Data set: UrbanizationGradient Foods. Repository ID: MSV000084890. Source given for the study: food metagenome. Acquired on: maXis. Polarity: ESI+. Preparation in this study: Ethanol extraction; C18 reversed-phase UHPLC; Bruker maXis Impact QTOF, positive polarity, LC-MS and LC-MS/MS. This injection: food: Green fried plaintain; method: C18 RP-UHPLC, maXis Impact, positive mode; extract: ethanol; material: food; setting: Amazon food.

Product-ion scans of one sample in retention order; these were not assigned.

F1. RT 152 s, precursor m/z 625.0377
622.029 999
623.031 192
540.006 115
477.989 42
558.016 39
475.994 26
455.988 25
393.971 22

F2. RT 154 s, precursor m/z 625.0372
622.029 999
623.032 196
540.006 116
477.990 45
558.017 38
455.988 24
393.971 24
475.994 23

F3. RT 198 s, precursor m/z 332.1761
245.107 999
246.110 221
158.026 119
186.126 99
203.085 97
186.059 90
247.110 87
142.086 80
158.062 78
273.128 66

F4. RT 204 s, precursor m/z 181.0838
136.023 999
179.065 728
164.041 716
135.015 395
163.034 116
165.045 115
137.010 87
109.012 82
150.002 68
97.967 67

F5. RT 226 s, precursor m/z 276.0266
167.994 999
169.989 132
81.045 101
201.047 61
168.998 61
214.048 47
219.056 46
133.019 41
124.025 37

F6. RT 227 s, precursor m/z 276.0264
167.994 999
214.046 124
168.996 118
169.991 108
201.048 90
81.046 63
215.050 57
135.013 56
219.060 51

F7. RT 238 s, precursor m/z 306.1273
160.076 999
130.034 518
86.007 194
217.043 152
88.079 141
161.081 131
132.079 119
190.965 101
131.048 86
227.062 81

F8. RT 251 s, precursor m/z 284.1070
197.038 999
169.044 293
198.045 191
110.061 104
171.043 99
111.071 87
199.038 81
170.042 63
159.115 55
175.030 43

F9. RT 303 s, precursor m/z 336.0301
141.013 999
113.018 524
169.043 241
141.049 126
123.080 105
139.007 91
143.008 78
114.039 75
193.085 67
107.063 66

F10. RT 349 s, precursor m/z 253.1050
167.994 999
137.095 171
168.993 116
139.006 102
123.080 93
169.990 91
135.014 72
121.063 71
121.101 71
109.102 67

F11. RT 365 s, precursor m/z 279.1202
205.081 999
201.046 203
206.082 188
150.024 105
277.183 94
151.031 90
139.008 87
165.092 83
203.059 77
279.123 71

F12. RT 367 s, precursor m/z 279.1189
205.081 999
201.046 157
151.032 113
206.082 105
163.035 56
190.055 43
123.082 42
197.082 41
136.027 40
277.100 38

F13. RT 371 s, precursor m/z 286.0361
91.055 999
167.994 783
166.985 422
119.050 296
92.057 92
120.053 66
139.006 65
169.990 65
168.982 60
109.064 45

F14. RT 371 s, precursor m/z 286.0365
91.055 999
167.994 511
119.051 217
166.986 215
92.059 81
169.990 72
136.023 61
168.996 54
120.053 49
268.027 29

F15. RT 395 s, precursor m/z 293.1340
163.033 999
219.095 830
177.049 308
151.035 217
220.097 110
293.134 102
139.008 83
123.081 74
124.022 72
237.108 65

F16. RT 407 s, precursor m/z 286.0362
91.055 999
167.994 578
119.050 386
166.987 269
92.059 138
286.035 106
284.295 79
139.135 68
140.143 65
168.995 57

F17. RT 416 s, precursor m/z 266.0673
167.994 999
166.985 178
266.068 122
169.991 92
168.996 51
135.014 44
136.022 43
123.083 32
139.009 27
161.137 23

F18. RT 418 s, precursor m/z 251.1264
225.061 999
148.022 690
224.054 619
236.052 485
136.022 180
226.066 153
193.085 137
91.055 112
251.125 111
223.049 110

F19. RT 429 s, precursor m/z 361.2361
361.237 999
163.076 80
123.081 50
249.111 46
101.061 41
123.042 40
113.063 32
109.104 31
168.113 31
164.083 29

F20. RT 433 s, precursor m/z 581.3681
581.367 999
181.085 124
323.150 119
123.043 114
237.112 103
137.059 84
197.079 84
293.137 76
279.119 66
339.144 59

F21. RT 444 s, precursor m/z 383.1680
224.054 999
123.041 996
121.063 911
193.082 778
109.102 764
164.080 715
181.086 599
123.080 550
197.079 540
237.113 519

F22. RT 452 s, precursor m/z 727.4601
184.074 999
727.462 538
337.275 34
125.000 24
339.290 22

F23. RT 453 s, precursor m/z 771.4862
771.486 999
184.073 77
629.552 54
123.042 49
630.556 31
223.095 27
137.060 27
181.085 25
255.119 24
211.097 23

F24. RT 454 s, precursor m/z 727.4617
184.074 999
727.461 286
339.291 29
185.076 28
337.275 25

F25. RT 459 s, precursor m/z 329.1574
166.986 999
165.980 142
109.102 128
187.112 109
310.312 106
255.123 100
123.079 95
123.040 85
181.085 80
149.096 75

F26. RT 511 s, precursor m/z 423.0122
223.046 999
256.026 843
121.011 367
224.049 170
257.029 151
258.022 82
225.042 38
122.014 36

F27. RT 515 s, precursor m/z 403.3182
403.319 999
197.079 189
123.083 134
123.042 131
137.058 127
255.118 125
109.102 108
401.295 90
136.023 79
179.064 75

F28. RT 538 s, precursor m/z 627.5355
624.034 999
341.304 531
627.533 508
237.112 382
123.044 317
341.160 291
329.159 274
181.085 252
193.086 252
137.057 248

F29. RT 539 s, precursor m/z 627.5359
624.034 999
627.536 681
341.304 458
123.043 334
237.111 328
197.079 306
329.155 276
325.163 263
311.146 248
342.313 233

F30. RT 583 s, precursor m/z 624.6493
312.327 999
622.029 840
313.330 220
623.033 152
540.007 98
477.990 40
558.016 28
314.333 27
393.972 25
475.994 20
